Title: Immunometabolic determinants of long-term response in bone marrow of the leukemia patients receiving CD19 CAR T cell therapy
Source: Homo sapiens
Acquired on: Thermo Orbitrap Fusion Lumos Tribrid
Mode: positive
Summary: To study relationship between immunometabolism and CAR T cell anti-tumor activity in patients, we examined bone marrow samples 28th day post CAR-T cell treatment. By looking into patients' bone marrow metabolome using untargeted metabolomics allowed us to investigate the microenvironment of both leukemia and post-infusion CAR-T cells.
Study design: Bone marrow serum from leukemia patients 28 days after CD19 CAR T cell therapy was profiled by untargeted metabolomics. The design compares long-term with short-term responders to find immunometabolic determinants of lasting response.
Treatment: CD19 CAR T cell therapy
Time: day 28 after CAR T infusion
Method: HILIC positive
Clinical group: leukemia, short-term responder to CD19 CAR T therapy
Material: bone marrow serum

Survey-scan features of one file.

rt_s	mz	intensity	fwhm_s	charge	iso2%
294	256.2999	5.7e5	36	-	-
294	274.2741	4.1e5	27	-	-
294	344.2277	2.3e5	47	-	-
294	481.3482	2.6e5	25	-	-
294	496.2849	1.8e5	6	-	-
295	81.0447	1.0e6	4	-	-
295	438.2982	2.3e5	6	-	-
296	97.0396	7.2e5	20	-	-
296	368.2794	6.0e5	19	-	-
296	352.3058	4.4e5	37	-	-
296	242.2844	2.6e5	27	-	-
296	197.1283	2.0e5	21	-	-
296	480.3446	9.6e5	38	-	-
296	676.5462	1.8e5	11	-	-
297	74.0600	7.1e5	8	-	-
297	74.0977	1.8e5	4	-	-
297	122.0964	1.8e6	8	-	-
297	97.0760	1.0e6	10	-	-
297	161.0709	8.9e5	14	-	-
297	299.1392	4.1e5	34	-	-
297	147.0804	3.2e5	40	-	-
297	290.2693	3.1e5	29	-	-
297	186.2217	2.6e5	20	-	-
297	105.0699	1.9e5	24	-	-
297	103.1311	1.8e5	8	-	-
297	221.1370	1.8e5	9	-	-
297	338.2772	1.8e5	6	-	-
297	89.0597	1.7e5	23	-	-
297	527.3799	1.7e5	20	-	-
298	218.0925	9.4e5	49	-	-
298	97.0396	8.9e5	2	-	-
298	279.1704	2.4e5	18	-	-
298	109.0590	2.3e5	18	-	-
298	121.0841	1.7e5	20	-	-
299	90.0549	4.3e5	32	-	-
299	214.9875	1.7e5	19	-	-
299	102.1277	1.5e6	16	-	-
299	165.1386	2.4e5	14	-	-
299	264.1430	2.0e5	6	-	-
300	156.1131	6.5e5	64	-	-
300	207.1240	2.5e5	50	-	-
300	128.0706	2.5e5	50	-	-
300	153.1386	2.1e5	24	-	-
300	238.1439	1.0e6	55	-	-
300	130.1590	9.9e5	20	-	-
300	176.0707	2.2e5	11	-	-
300	125.0903	2.0e5	55	-	-
300	127.0502	1.7e5	6	-	-
301	81.0447	1.1e6	4	-	-
301	220.1333	9.9e5	62	-	-
301	481.3119	4.2e5	41	-	-
301	219.1745	2.9e5	23	-	-
301	178.2903	1.0e6	6	-	-
301	88.0757	8.3e5	60	-	-
301	112.0505	5.1e5	17	-	-
301	301.1181	2.2e5	2	-	-
301	504.3067	1.8e5	22	-	-
302	139.1230	1.2e6	35	-	-
302	526.2923	7.5e5	52	1	-
302	74.0600	6.5e5	16	-	-
302	150.1125	2.0e5	33	-	-
303	545.3427	1.8e6	38	-	-
303	291.2532	6.4e5	51	-	-
303	464.2830	2.6e5	15	-	-
303	345.2830	1.8e5	17	-	-
303	253.1913	1.8e5	5	-	-
303	97.0396	1.1e6	11	-	-
303	454.3888	3.6e5	2	-	-
303	267.1423	1.7e5	14	-	-
304	568.3393	1.1e6	42	1	-
304	87.0917	2.3e5	12	-	-
304	547.3580	6.7e5	40	-	-
304	339.2892	2.5e5	26	-	-
304	285.1234	2.0e5	42	-	-
305	178.2870	9.0e5	5	-	-
305	299.1619	2.7e5	11	-	-
306	125.0709	1.4e6	19	-	-
306	344.2795	7.3e5	14	-	-
306	279.0933	5.1e5	12	-	-
306	452.3734	3.1e5	4	-	-
306	224.1758	2.9e5	22	-	-
306	366.2637	1.9e5	13	-	-
306	534.2955	1.8e5	24	-	-
306	152.1070	1.7e5	10	-	-
306	226.0824	9.1e5	14	-	-
306	448.3419	5.4e5	6	-	-
306	450.3577	4.2e5	5	-	-
306	157.1699	2.1e5	21	-	-
307	81.0447	1.1e6	7	-	-
307	570.3544	3.5e5	28	-	-
307	388.2540	1.9e5	28	-	-
307	214.2529	1.9e5	20	-	-
307	203.1835	2.0e5	5	-	-
308	125.1073	2.0e6	5	-	-
308	169.0971	5.2e5	60	-	-
308	277.1911	2.4e5	14	-	-
308	200.2372	2.2e5	18	-	-
308	242.2229	4.1e5	13	-	-
308	124.0842	3.3e5	23	-	-
308	446.3262	2.2e5	3	-	-
308	130.0843	1.9e5	26	-	-
308	446.1802	1.8e5	8	-	-
309	511.3585	6.9e5	32	1	-
309	414.3579	6.4e5	4	-	-
309	192.1747	3.4e5	24	-	-
309	97.0760	9.3e5	35	-	-
309	108.0807	5.5e5	6	-	-
309	496.3947	3.2e5	33	-	-
309	194.1652	1.8e5	5	-	-
309	594.3758	1.8e5	3	-	-
310	496.3742	6.5e5	6	-	-
310	760.5828	2.4e5	9	-	-
311	496.2850	2.8e5	13	-	-
311	479.3308	2.0e5	7	-	-
311	799.6675	5.0e5	5	-	-
312	422.3267	2.1e6	5	1	-
312	398.3265	1.7e6	5	1	-
312	509.3426	2.0e5	14	-	-
312	785.6519	1.6e6	5	1	-
312	787.6661	7.6e5	5	1	-
312	174.1026	6.8e5	7	-	-
313	111.0916	4.0e5	21	-	-
313	783.6363	3.0e5	6	-	-
313	339.2894	2.4e5	14	-	-
313	510.3906	2.3e5	6	-	-
313	773.6518	2.3e5	5	-	-
313	251.1855	1.9e5	6	-	-
313	208.1696	1.8e5	12	-	-
313	396.3108	8.5e5	3	-	-
313	496.3827	8.2e5	33	-	-
313	394.2951	5.4e5	5	-	-
313	386.3264	3.4e5	6	-	-
314	125.1073	1.7e6	7	-	-
314	81.0447	1.1e6	7	-	-
314	759.6358	1.1e6	5	1	-
314	757.6211	9.7e5	4	1	-
314	382.2951	4.2e5	3	-	-
314	87.0440	2.2e5	7	-	-
315	178.2899	9.9e5	8	-	-
315	578.3927	4.9e5	10	1	-
315	100.1121	2.0e5	19	-	-
315	727.5741	8.2e5	4	1	-
315	213.1134	2.7e5	44	-	-
315	225.1348	2.5e5	6	-	-
315	745.6210	2.1e5	3	-	-
316	392.2794	4.8e5	5	-	-
316	715.5749	3.1e5	3	-	-
316	554.3924	1.0e6	9	-	-
316	717.5895	6.9e5	4	1	-
316	337.2738	5.6e5	39	-	-
316	331.2054	1.9e5	6	-	-
317	78.1748	5.5e5	3	-	-
317	725.5566	4.1e5	4	-	-
317	78.1762	2.7e5	3	-	-
317	78.2864	1.7e5	3	-	-
317	102.1277	8.5e5	24	-	-
317	98.9841	7.7e5	8	-	-
317	77.9508	3.3e5	3	-	-
317	77.9522	1.9e5	3	-	-
318	315.2361	1.4e6	4	-	-
318	262.1915	2.4e5	11	-	-
318	699.5423	2.2e5	3	-	-
318	302.1965	2.0e5	6	-	-
318	159.1573	1.9e5	8	-	-
318	159.0726	1.7e5	6	-	-
318	100.0757	1.7e5	5	-	-
319	482.3603	1.6e6	15	1	-
319	330.2640	1.2e6	6	1	-
319	181.0721	6.5e5	8	-	-
319	199.0826	6.0e5	10	-	-
319	196.1444	5.0e5	27	-	-
319	687.5432	3.1e5	4	-	-
319	75.0602	3.0e5	3	-	-
319	99.0917	2.6e5	11	-	-
319	127.0866	2.3e5	11	-	-
319	328.1096	1.8e5	6	-	-
319	109.1012	1.8e5	4	-	-
319	492.3085	1.7e5	5	-	-
319	83.0603	1.6e6	4	-	-
319	219.0571	7.0e5	26	-	-
319	271.0926	5.5e5	11	-	-
319	122.0713	4.5e5	19	-	-
319	157.0720	2.2e5	10	-	-
319	697.5241	1.8e5	3	-	-
319	371.3271	1.8e5	5	-	-
319	157.1699	1.7e5	3	-	-
320	120.0808	1.3e6	29	-	-
320	502.2925	1.2e6	54	1	-
320	114.0662	1.1e6	8	-	-
320	366.2637	1.1e6	3	1	-
320	175.0866	6.3e5	17	-	-
320	661.5275	5.2e5	4	-	-
320	356.2795	1.6e6	4	1	-
320	508.3758	1.5e6	5	1	-
320	169.0607	4.9e5	37	-	-
320	88.0505	2.4e5	5	-	-
321	647.5119	1.5e6	3	1	-
321	141.0659	5.1e5	14	-	-
321	82.0525	3.1e5	18	-	-
321	137.1073	2.4e5	31	-	-
